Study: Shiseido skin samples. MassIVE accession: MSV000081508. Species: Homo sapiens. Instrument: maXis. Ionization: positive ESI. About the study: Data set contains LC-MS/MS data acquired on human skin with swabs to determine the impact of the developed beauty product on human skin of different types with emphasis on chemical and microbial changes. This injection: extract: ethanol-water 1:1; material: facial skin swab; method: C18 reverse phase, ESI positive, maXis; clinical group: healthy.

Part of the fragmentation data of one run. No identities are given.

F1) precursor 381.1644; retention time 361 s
strong (>30%): 381.164 319.215 301.206
medium (5-30%): 368.210 365.340 363.146 303.228 283.195 279.182 261.172 244.157 243.163 225.154 192.085

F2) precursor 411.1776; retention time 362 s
strong (>30%): 411.174
medium (5-30%): 404.884 402.711 393.126 388.891 362.377 331.211 287.185 270.939 259.160 246.910 204.145 174.038 169.186

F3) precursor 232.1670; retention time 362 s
strong (>30%): 215.141 213.074 210.120 195.806 194.904 149.015
medium (5-30%): 221.150

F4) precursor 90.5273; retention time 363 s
strong (>30%): 88.022 82.538
medium (5-30%): 90.527

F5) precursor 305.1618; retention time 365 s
strong (>30%): 297.903 285.912 235.908 211.018
medium (5-30%): 303.179 287.791 278.941 226.071

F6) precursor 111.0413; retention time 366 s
strong (>30%): 97.030 88.022 79.020
medium (5-30%): 90.904

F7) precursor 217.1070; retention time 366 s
strong (>30%): 217.105
medium (5-30%): 213.071 173.107 107.003
weak (<5%): 118.088

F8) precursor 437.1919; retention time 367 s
strong (>30%): 437.188 419.176
medium (5-30%): 421.175 420.181 401.166 383.164 365.153 357.240
weak (<5%): 417.227 403.172 375.238 350.904 349.904 341.901

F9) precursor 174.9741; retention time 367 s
strong (>30%): 174.973
medium (5-30%): 163.961 138.964

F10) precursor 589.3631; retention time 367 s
strong (>30%): 589.362
medium (5-30%): 569.242 543.899 496.813 455.511 452.777 429.348 392.835 390.865 373.151 320.888 287.238 263.006 149.105

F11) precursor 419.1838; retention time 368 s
strong (>30%): 401.166 383.152 365.147 341.271 277.001
medium (5-30%): 401.259 395.023 357.674 339.889 301.125 298.018 284.270 258.991 254.999

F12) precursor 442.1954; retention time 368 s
strong (>30%): 442.200 439.198 437.190 423.173 419.182 365.142
medium (5-30%): 440.195 438.187 422.180 420.179 405.149 383.159 277.003 240.991

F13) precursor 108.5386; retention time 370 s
strong (>30%): 108.538 99.532 98.512 97.028 91.027 90.530
medium (5-30%): 101.292

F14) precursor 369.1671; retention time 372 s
strong (>30%): 369.163 283.261 208.963 190.953
medium (5-30%): 367.363 359.229 334.901 322.131 321.121 277.009 275.137 268.258 262.923 136.921

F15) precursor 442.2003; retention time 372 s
strong (>30%): 437.188 420.174 419.177 401.172 383.154 381.290
medium (5-30%): 425.191 411.977 382.275 339.186 269.917 258.986 233.051 87.047

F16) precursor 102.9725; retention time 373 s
strong (>30%): 102.973 84.959

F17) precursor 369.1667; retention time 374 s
strong (>30%): 283.263
medium (5-30%): 367.156 358.209 351.158 311.058 293.859 280.935 268.258 261.155 228.899 203.953 190.957 172.943 154.933

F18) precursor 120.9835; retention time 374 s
strong (>30%): 120.981 84.960
medium (5-30%): 102.972 91.989 79.015

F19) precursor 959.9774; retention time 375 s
strong (>30%): 959.971
medium (5-30%): 930.919 922.242 895.205 889.525 875.105 816.014 764.433 747.366 628.779 606.799 591.669 564.233 437.252

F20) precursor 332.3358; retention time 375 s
strong (>30%): 332.332
medium (5-30%): 240.267 91.055
weak (<5%): 330.706 326.921 308.907 293.914 267.159 258.901 248.133 241.272 232.869 199.044 120.094

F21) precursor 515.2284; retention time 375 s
strong (>30%): 497.211
medium (5-30%): 512.227 499.211 498.204 403.093 324.087 323.080 303.113 294.126 293.126 275.117 264.230 254.948 174.936

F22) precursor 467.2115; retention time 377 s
strong (>30%): 467.205
medium (5-30%): 448.858 409.199 356.085 355.074 347.299 339.391 331.888 329.884 322.798 314.876 312.095 212.999 131.069

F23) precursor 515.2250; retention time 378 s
strong (>30%): 515.226 497.207
medium (5-30%): 512.986 499.216 498.216 486.337 478.198 405.724 338.879 299.897 293.123 230.138 192.945 107.083

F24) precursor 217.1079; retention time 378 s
strong (>30%): 217.106
medium (5-30%): 202.986 198.974 196.013 174.969 171.050 146.912 123.117

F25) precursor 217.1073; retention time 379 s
strong (>30%): 217.105
medium (5-30%): 198.992 196.093 186.107 149.013 123.118

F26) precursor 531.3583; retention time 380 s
strong (>30%): 531.352 510.020 435.475 262.923
medium (5-30%): 528.406 519.629 519.509 507.511 498.573 498.485 374.885 230.072 189.042 118.091

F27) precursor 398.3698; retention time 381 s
strong (>30%): 379.193 309.279
medium (5-30%): 396.305 396.254 396.227 368.868 359.869 343.166 338.039 311.285 310.920 310.279 296.286 136.086

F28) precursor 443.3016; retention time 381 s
strong (>30%): 443.300 419.177
medium (5-30%): 437.182 427.342 417.328 406.877 401.162 395.863 389.258 383.151 378.305 326.667 325.224 154.934

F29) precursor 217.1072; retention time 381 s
strong (>30%): 217.107
medium (5-30%): 199.089 198.955 195.223 184.125 183.043 134.944 111.082

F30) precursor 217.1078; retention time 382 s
strong (>30%): 217.104
medium (5-30%): 215.128 177.049 135.119
weak (<5%): 144.120

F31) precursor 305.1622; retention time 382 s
strong (>30%): 305.159
medium (5-30%): 303.170 297.905 288.905 285.138 267.914 222.890 84.058 81.116

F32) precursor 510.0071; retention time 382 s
strong (>30%): 507.499 507.324 506.840 504.828 502.267 501.708 489.831 488.803 481.494 480.510 452.783 451.872 293.161 177.107

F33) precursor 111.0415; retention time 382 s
strong (>30%): 103.060 100.032 92.989 79.020 74.974

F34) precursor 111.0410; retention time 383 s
strong (>30%): 97.027 92.945 74.931

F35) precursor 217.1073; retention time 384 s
strong (>30%): 217.105
medium (5-30%): 211.937 200.925 182.993 182.090 176.958 173.091 160.104

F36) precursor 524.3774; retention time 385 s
strong (>30%): 524.370 184.074
medium (5-30%): 507.993 485.270 457.432 453.230 452.841 436.839 436.508 324.383 300.910 292.906 282.241 266.862

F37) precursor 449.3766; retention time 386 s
strong (>30%): 449.381
medium (5-30%): 434.201 433.191 427.872 412.872 412.249 391.366 390.859 379.185 366.167 315.146 275.028 218.896 125.001

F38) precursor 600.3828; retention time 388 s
strong (>30%): 600.375
medium (5-30%): 597.876 597.368 583.447 324.814 178.116 133.085
weak (<5%): 598.393 537.398 505.663 468.833 427.833 336.851 177.111

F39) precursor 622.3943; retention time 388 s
strong (>30%): 622.387
medium (5-30%): 620.686 620.390 619.887 619.393 572.420 523.616 497.816 327.806 287.151 278.101 211.054 159.116 152.060

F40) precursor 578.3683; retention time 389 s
strong (>30%): 578.360
medium (5-30%): 576.363 575.483 575.360 567.405 553.146 492.241 368.867 311.878 286.997 252.956 241.933 205.921 191.105

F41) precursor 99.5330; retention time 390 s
strong (>30%): 88.023 79.019
medium (5-30%): 97.029

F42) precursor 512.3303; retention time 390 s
strong (>30%): 512.324
medium (5-30%): 509.819 509.312
weak (<5%): 510.324 507.496 498.497 454.288 386.666 327.213 265.963 257.130 214.872 166.092 133.088

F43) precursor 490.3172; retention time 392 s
strong (>30%): 487.817 480.831 478.035 462.276 414.814 350.894 314.226 294.711 283.255 233.073 232.929 219.013 181.000 89.061

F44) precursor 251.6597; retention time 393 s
strong (>30%): 249.157 240.153 234.949 177.005
medium (5-30%): 237.022 232.927 231.220 231.138 222.948 219.017 170.960 158.992 116.984 98.977

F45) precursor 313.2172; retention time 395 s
strong (>30%): 313.215 311.196
medium (5-30%): 311.702 311.353 305.196 296.869 290.904 289.683 281.910 254.885 208.079 191.054 176.987 139.049

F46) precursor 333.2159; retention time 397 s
strong (>30%): 333.212
medium (5-30%): 331.213 311.699 299.917 233.932 232.853 189.048 183.080
weak (<5%): 313.916 285.898 251.080 123.013 117.069 109.101

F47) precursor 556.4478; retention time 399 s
strong (>30%): 556.452 553.341 539.419 464.277 428.379 392.692 327.158 257.254 251.080 240.099 233.185 189.044 175.081 133.088

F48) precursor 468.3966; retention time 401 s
strong (>30%): 451.366
medium (5-30%): 453.508 450.266 405.346 343.238 311.118 283.170 233.067 229.200 210.107 195.127 152.059 116.070 98.976

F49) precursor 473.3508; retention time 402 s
strong (>30%): 473.346
medium (5-30%): 408.213 378.853 367.181 215.103 194.132 125.101
weak (<5%): 466.823 441.230 428.918 416.178 365.795 304.912 173.133

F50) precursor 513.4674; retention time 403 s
strong (>30%): 513.461 481.430
medium (5-30%): 482.440 424.378 392.350
weak (<5%): 499.223 425.381 391.364 365.802 313.873 267.189 260.082 245.923 166.161

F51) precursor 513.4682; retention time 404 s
strong (>30%): 513.464 481.436
medium (5-30%): 482.436 463.426 424.385 392.372 392.349 283.268 166.162
weak (<5%): 486.130 471.281 425.381 397.952 165.024

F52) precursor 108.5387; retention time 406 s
strong (>30%): 108.537 98.512 97.038 88.537
medium (5-30%): 99.511 98.361 89.963 88.023

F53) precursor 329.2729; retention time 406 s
strong (>30%): 329.276 237.224 135.120
medium (5-30%): 311.257 309.914 238.256 219.213 137.131 129.018 125.136 124.142 118.089 115.113 103.036

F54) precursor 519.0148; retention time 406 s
strong (>30%): 516.826 516.323 509.334 507.508 500.271 498.795 498.497 455.932 451.484 419.881 315.298 221.139 99.119 91.063

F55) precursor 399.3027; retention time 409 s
strong (>30%): 339.268 311.299
medium (5-30%): 399.302 397.288 375.864 370.861 340.279 317.192 312.292 296.298 271.234 268.261 254.167 157.027

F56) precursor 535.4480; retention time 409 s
strong (>30%): 521.273 409.177 391.167 390.340 314.380 295.028 271.132 244.908 218.115 203.055 199.126 185.156 168.109 133.085

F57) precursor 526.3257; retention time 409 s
strong (>30%): 526.326
medium (5-30%): 524.270 506.305 490.815 438.227 368.870 359.213 339.211 299.122 254.849 251.083 218.024 148.113 89.063

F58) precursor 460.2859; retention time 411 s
strong (>30%): 460.285 203.075
medium (5-30%): 458.313 457.340 450.197 446.159 439.264 423.834 406.760 365.326 333.201 181.062 173.065 117.084

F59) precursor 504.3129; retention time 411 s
strong (>30%): 504.308 502.346 502.264 501.339 498.505 434.785 392.197 330.380 199.970
medium (5-30%): 501.291 455.142 428.831 379.887 308.903

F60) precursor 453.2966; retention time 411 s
strong (>30%): 453.295 283.185 251.986
medium (5-30%): 451.193 450.782 439.198 386.045 366.933 293.146 290.890 217.149 213.129 133.036 100.081

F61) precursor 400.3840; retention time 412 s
strong (>30%): 400.379 311.294
medium (5-30%): 312.294 293.148 282.922 268.265 257.068 83.020
weak (<5%): 385.307 339.255 303.115 296.294 269.264 165.095

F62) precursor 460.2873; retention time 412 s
strong (>30%): 458.741 458.325 458.215 457.309 457.215 450.996 415.877 368.298 283.821 264.848 257.095 181.057 153.016 121.104

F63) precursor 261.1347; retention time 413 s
strong (>30%): 261.132
medium (5-30%): 239.043 230.932 223.930 203.091 184.006 173.076
weak (<5%): 221.031

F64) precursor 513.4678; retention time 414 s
strong (>30%): 513.465 481.437
medium (5-30%): 482.439 424.378 392.349
weak (<5%): 495.453 483.444 463.415 449.404 425.377 423.390 393.357 391.377

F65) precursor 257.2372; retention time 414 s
strong (>30%): 241.223 225.208 224.190 121.098
medium (5-30%): 253.932 252.228 235.144 223.051 213.950 210.187 182.155 135.121 125.095 90.091

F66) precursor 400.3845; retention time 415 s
strong (>30%): 400.380 311.293
medium (5-30%): 340.953 337.867 331.393 326.842 315.842 313.290 312.297 310.276 268.270 233.152 215.920
weak (<5%): 318.852

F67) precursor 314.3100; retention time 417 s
strong (>30%): 314.306
medium (5-30%): 312.376 296.294
weak (<5%): 312.254 307.177 299.230 298.307 297.278 296.245 246.878 213.037 149.086 90.056 76.081

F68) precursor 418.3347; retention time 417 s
strong (>30%): 418.333
medium (5-30%): 416.277 403.866 399.349 391.868 361.382 338.909 329.174 313.882 304.874 292.895 232.098 201.048 107.086

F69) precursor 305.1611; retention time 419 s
strong (>30%): 305.159
medium (5-30%): 303.181 298.171 285.953 285.898 285.171 267.182 251.087 190.097 189.117 179.111 131.106 95.083
weak (<5%): 189.044

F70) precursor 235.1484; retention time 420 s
strong (>30%): 235.146 223.048
medium (5-30%): 205.041 193.935 177.011 167.029 154.136 151.025 130.998 103.025
weak (<5%): 228.019 217.154 193.035 192.106

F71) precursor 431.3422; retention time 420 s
strong (>30%): 413.326 339.291
medium (5-30%): 414.326 340.294 265.255 131.075 123.119
weak (<5%): 415.221 412.804 331.072 324.834 109.102 107.086 83.050

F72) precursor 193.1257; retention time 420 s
strong (>30%): 174.968 156.963
medium (5-30%): 188.957 135.963
weak (<5%): 134.057

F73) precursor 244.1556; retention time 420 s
strong (>30%): 235.144 234.931 205.038 195.924 187.029 161.016 121.024 95.089
medium (5-30%): 230.187 226.947 226.791 131.000

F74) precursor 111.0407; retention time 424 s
strong (>30%): 99.532 98.515 90.530

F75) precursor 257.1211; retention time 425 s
strong (>30%): 255.124 246.111 223.063 221.071 220.934 220.060 218.047 202.016 111.118 100.960 85.105

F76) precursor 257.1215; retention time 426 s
strong (>30%): 246.111 243.036 240.161 240.047 239.242 237.103 226.076 225.145 214.925 206.126 191.018 190.002 158.153 149.131

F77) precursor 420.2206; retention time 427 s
strong (>30%): 420.215
medium (5-30%): 401.858 386.999 383.270 363.829 354.824 327.819 318.115 305.140 280.095 226.215 221.222 181.188 120.072

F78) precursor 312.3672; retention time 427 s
strong (>30%): 292.824 291.118 268.256 251.084 236.902 194.975 138.157 111.114
medium (5-30%): 294.208

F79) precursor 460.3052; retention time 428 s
strong (>30%): 460.304
medium (5-30%): 457.792 457.303 420.214 303.087 123.042
weak (<5%): 428.824 365.206 341.040 336.254 334.212 268.264 133.085 89.054

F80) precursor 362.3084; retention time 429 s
strong (>30%): 362.303
medium (5-30%): 357.658 331.198 323.885 303.125 300.884 283.900 210.099 203.954
weak (<5%): 360.256

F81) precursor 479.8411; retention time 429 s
strong (>30%): 463.254 434.858 408.306 321.180 301.092 295.921 279.086 277.091 248.920 245.122 233.069 225.027 95.093 89.057

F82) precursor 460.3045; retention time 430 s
strong (>30%): 460.303
medium (5-30%): 458.320 458.294 457.798 457.319 436.810 351.720 321.830 319.199 307.172 268.263 248.883 177.108 97.067

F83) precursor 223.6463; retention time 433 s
strong (>30%): 175.936 167.025
medium (5-30%): 212.131 210.088 207.051 204.934 194.130 188.967 164.080 149.095 149.013 134.994 130.999 95.084

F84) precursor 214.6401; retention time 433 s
strong (>30%): 213.112 212.133 203.128 194.129 185.031 174.946 163.956 149.014
medium (5-30%): 212.094 204.164 167.039 167.021

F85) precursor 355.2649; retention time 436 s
strong (>30%): 355.262
medium (5-30%): 353.289 339.295 337.230 333.702 275.925 273.888 265.262 253.288 247.244 243.046 227.207 179.181 155.012

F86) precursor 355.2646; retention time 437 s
strong (>30%): 355.263
medium (5-30%): 353.320 339.300 338.871 319.120 310.897 308.914 291.911 289.130 287.198 275.841 267.912 247.242 240.915

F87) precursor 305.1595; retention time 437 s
strong (>30%): 305.156
medium (5-30%): 303.212 291.896 287.238 286.292 251.076 235.908 175.146
weak (<5%): 291.007 277.095 274.253 189.046 179.141

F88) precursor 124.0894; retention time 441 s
strong (>30%): 115.973 100.033

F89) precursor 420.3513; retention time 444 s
strong (>30%): 420.347 365.344
medium (5-30%): 418.343 418.223 300.909 293.246 247.101 243.100 111.044
weak (<5%): 365.445

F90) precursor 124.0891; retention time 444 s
strong (>30%): 124.088
medium (5-30%): 106.959

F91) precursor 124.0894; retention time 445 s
strong (>30%): 124.088
medium (5-30%): 91.524
